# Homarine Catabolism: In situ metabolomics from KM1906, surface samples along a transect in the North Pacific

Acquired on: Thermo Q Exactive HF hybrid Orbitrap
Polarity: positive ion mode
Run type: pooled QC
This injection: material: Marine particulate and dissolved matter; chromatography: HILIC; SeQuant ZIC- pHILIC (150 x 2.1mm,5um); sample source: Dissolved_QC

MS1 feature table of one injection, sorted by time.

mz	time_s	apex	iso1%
344.893	804	2.4e4	-
139.988	804	1.8e4	-
250.892	806	2.0e4	-
268.893	807	6.2e4	-
120.056	807	6.1e4	-
277.098	807	3.0e4	-
107.061	807	2.9e4	-
86.097	807	2.8e4	-
144.081	807	2.7e4	-
113.071	807	2.3e4	-
138.066	807	2.2e4	-
125.082	807	1.9e4	-
172.133	807	1.8e4	-
96.056	808	7.4e4	-
85.052	808	7.1e4	-
96.045	808	6.2e4	-
106.066	808	2.4e4	-
135.067	808	2.1e4	-
84.081	808	1.8e4	-
97.040	809	8.1e4	-
140.959	809	7.2e4	-
105.043	809	3.8e4	-
482.837	809	2.4e4	-
159.157	809	2.3e4	-
82.053	809	1.7e4	-
84.056	810	3.5e4	-
97.051	810	2.9e4	-
315.301	810	2.1e4	-
127.087	810	1.9e4	-
122.072	811	2.0e4	-
108.056	811	1.9e4	-
198.149	811	1.8e4	-
96.053	811	1.7e4	-
200.983	812	4.6e4	-
218.009	812	2.5e4	-
244.947	812	2.2e4	-
157.029	813	2.7e4	-
374.855	813	1.8e4	-
129.957	813	2.5e4	-
128.144	813	2.4e4	-
